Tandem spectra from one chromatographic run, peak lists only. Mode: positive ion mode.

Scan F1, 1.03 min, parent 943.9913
  943.9933|100
  632.9365|18
  555.4435|17
  902.0093|16
  323.9601|15
  618.3113|14
  662.9117|14
  666.9277|13
  729.3398|11
  677.3917|11
  743.9551|11
  792.2339|10
  617.6797|9
  652.8533|9

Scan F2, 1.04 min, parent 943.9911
  944.0043|100
  636.3122|19
  748.0054|17
  732.4257|17
  203.0349|16
  191.0261|15
  662.8997|15
  474.1512|15
  733.3691|15
  337.1393|14
  921.9749|14
  900.2783|13
  564.3700|13
  900.0477|12

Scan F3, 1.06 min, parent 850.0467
  808.0058|100
  808.9958|20
  211.0975|14
  255.1108|13
  426.8755|11
  655.9677|11
  408.0607|10
  295.0896|9
  809.9967|9
  687.9323|9
  614.9750|8
  646.9363|8
  508.0787|8
  490.8930|8

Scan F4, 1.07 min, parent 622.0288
  622.0254|100
  477.9890|50
  411.9304|15
  373.9713|13
  444.0817|12
  310.9996|12
  402.1963|12
  316.9863|11
  540.0092|11
  432.1440|11
  371.9628|11
  540.9966|10
  275.0108|10
  404.9861|9

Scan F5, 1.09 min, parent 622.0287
  622.0281|100
  540.0063|18
  409.0143|13
  358.9249|10
  338.8020|9
  354.1178|9
  286.0805|8
  329.0365|8
  478.0034|8
  408.0202|7
  503.1664|7
  525.1223|7
  349.1566|7
  263.9827|7

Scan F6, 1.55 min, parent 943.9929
  943.9826|100
  833.0220|21
  209.1133|17
  636.4454|16
  830.7095|16
  679.0045|15
  368.1400|15
  720.8012|14
  686.9377|13
  176.0384|13
  743.6769|13
  701.1905|12
  525.9482|12
  632.0204|12

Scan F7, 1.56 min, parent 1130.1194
  943.9893|100
  209.1173|41
  944.9901|31
  687.9658|19
  796.3992|19
  1034.3134|17
  757.1663|16
  923.8510|16
  282.9891|15
  778.7898|15
  715.8345|15
  282.0858|14
  283.1478|14
  815.0082|13

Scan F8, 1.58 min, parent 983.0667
  922.0110|100
  923.0206|23
  494.0838|12
  863.4234|10
  614.4887|10
  346.0842|10
  652.5738|10
  347.1304|9
  741.9086|8
  563.0589|8
  924.7986|8
  730.7145|8
  239.0945|7
  751.1005|7

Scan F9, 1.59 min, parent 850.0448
  807.9990|100
  808.9977|37
  400.1099|13
  664.4793|10
  411.0265|10
  578.9589|10
  641.0411|9
  582.0439|8
  197.0858|8
  433.0847|8
  305.1299|8
  792.1868|8
  532.9526|8
  617.8876|8

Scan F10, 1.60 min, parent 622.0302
  622.0284|100
  558.0208|16
  469.9078|9
  281.0079|8
  477.9852|7
  374.9694|6
  416.9426|6
  369.1050|6
  410.0466|6
  413.4933|6
  395.9578|5
  478.1165|5
  290.9292|5
  463.2519|4

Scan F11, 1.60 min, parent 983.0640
  922.0071|100
  923.0303|35
  924.0164|19
  341.0175|18
  398.0948|14
  589.0914|13
  304.9893|12
  746.9835|12
  857.1294|12
  220.0179|11
  734.1185|11
  700.1190|11
  802.2009|11
  782.9694|11

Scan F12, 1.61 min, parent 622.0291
  622.0298|100
  540.0090|31
  223.0935|13
  415.1184|11
  357.0033|9
  336.9643|9
  392.0082|9
  477.9878|9
  394.9843|9
  331.9563|8
  361.0264|8
  379.0391|8
  517.1204|8
  308.9957|7

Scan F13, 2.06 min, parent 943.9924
  943.9935|100
  215.1071|11
  811.1685|11
  709.8847|10
  835.0010|10
  630.8538|10
  761.9456|9
  658.2252|9
  564.6669|9
  582.0110|8
  741.1898|8
  600.8823|8
  327.1911|8
  764.8653|8

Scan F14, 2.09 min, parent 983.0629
  922.0112|100
  923.0143|24
  922.1347|22
  924.0239|17
  695.2465|15
  453.0715|12
  363.1973|12
  858.9703|11
  330.1174|10
  924.1203|9
  582.5946|9
  576.7248|9
  692.8094|9
  896.7274|9

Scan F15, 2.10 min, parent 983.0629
  922.0114|100
  923.0411|17
  923.0044|11
  647.3528|7
  527.0795|6
  675.1290|6
  762.9578|5
  291.0422|5
  348.1719|5
  744.4118|5
  751.0304|4
  593.3419|4
  579.0859|4
  709.8890|4

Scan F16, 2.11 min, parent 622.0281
  622.0295|100
  540.0027|27
  415.9796|10
  333.9893|9
  352.8877|9
  558.0161|9
  433.0635|8
  399.0273|8
  208.9742|8
  424.0666|8
  349.0505|7
  331.9474|7
  316.0456|7
  570.0195|7

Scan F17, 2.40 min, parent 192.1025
  192.1033|100
  192.2672|4

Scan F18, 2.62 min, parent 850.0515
  808.0009|100
  301.0743|17
  809.0078|12
  579.5804|9
  753.0482|8
  333.1205|8
  535.0242|8
  421.1776|7
  669.5635|7
  526.9797|7
  486.0389|6
  792.9822|6
  498.1867|6
  648.0919|6

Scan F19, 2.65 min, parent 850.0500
  807.9936|100
  808.9958|17
  268.0969|13
  494.8130|13
  628.0928|12
  561.8981|12
  694.9434|12
  508.5789|11
  546.0742|10
  519.9410|10
  285.0954|10
  428.0838|10
  563.8795|9
  574.6667|9

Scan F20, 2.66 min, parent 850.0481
  807.9977|100
  577.8638|13
  809.0010|13
  627.5651|12
  636.6092|10
  574.9563|10
  259.8865|9
  808.5381|9
  533.9864|8
  348.8629|8
  433.9561|8
  548.8808|8
  690.2707|8
  517.1383|8

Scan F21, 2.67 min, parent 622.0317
  622.0312|100
  540.0029|18
  541.0229|13
  357.0096|13
  558.0099|13
  341.1052|13
  226.0387|12
  415.4948|12
  355.1761|11
  325.1789|11
  342.1658|11
  280.0859|10
  439.0283|10
  410.0196|10

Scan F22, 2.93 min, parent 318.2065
  318.2089|100
  301.2009|20
  272.2028|16
  239.0596|14
  213.0535|14
  222.0201|14
  238.0803|13
  175.0721|13
  244.1714|12
  286.1757|12
  232.9353|11
  300.1982|10
  216.1323|10
  207.1008|10

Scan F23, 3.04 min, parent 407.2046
  407.2005|100
  269.0998|19
  285.0978|19
  206.0441|15
  215.1412|15
  248.0223|15
  323.1178|15
  241.1065|14
  217.0626|13
  208.0606|12
  218.0863|12
  273.0874|11
  349.0790|11
  289.1380|11

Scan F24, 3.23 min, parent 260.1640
  260.1627|100
  257.0355|15
  227.1367|14
  249.0623|14
  175.1137|12
  214.1064|11
  189.0968|9
  243.0219|9
  245.1332|8
  229.1368|7
  201.0852|5
  241.1496|4

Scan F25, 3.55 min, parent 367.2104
  257.1906|100
  255.1732|87
  367.2073|62
  285.1897|54
  301.1802|44
  331.1859|43
  239.1808|41
  365.1935|36
  189.1291|36
  321.1611|35
  265.1654|33
  169.1018|29
  197.1315|27
  217.1247|27

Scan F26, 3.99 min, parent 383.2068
  255.1765|100
  265.1540|41
  271.1745|37
  345.1659|33
  303.1878|32
  284.1721|30
  282.1609|29
  271.1306|28
  335.2040|28
  197.1294|28
  305.1764|27
  301.1739|26
  349.1581|26
  217.1196|26

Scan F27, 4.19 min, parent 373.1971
  373.1994|100
  371.1803|41
  175.1620|20
  239.1236|20
  318.0804|18
  356.2006|17
  196.0450|17
  343.2008|17
  187.1056|16
  252.1381|15
  221.1233|15
  174.1415|14
  272.1749|14
  199.1386|14

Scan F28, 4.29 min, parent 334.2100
  314.1770|100
  269.1888|69
  223.1523|47
  197.1361|37
  239.1458|37
  315.1778|36
  227.1805|33
  224.1510|31
  227.1439|30
  255.1721|30
  332.2187|29
  201.0901|28
  231.0988|28
  201.1594|27

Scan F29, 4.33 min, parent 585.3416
  247.1676|100
  229.1553|52
  184.0754|25
  275.1602|20
  373.1995|17
  583.3604|15
  230.1607|15
  248.1704|14
  294.1779|14
  292.1284|13
  391.1956|13
  350.1640|13
  206.1079|12
  583.2548|12

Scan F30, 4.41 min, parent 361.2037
  299.1638|100
  300.1644|19
  271.1674|16
  281.1536|14
  316.2256|12
  327.1570|10
  229.1135|10
  183.1147|9
  283.1666|9
  320.1815|8
  253.1563|8
  315.1454|7
  338.1301|7
  199.0759|7

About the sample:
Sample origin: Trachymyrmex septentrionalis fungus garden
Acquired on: maXis
Study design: Fungus garden samples from the ant Trachymyrmex septentrionalis were collected at several sites and extracted for untargeted LC-MS/MS. The data serve as a test set for the Network Annotation Propagation tool, with no experimental comparison.
Material: fungus garden
Method: C18 reversed phase, ESI, maXis Q-TOF
Extract: dichloromethane/methanol
Dataset: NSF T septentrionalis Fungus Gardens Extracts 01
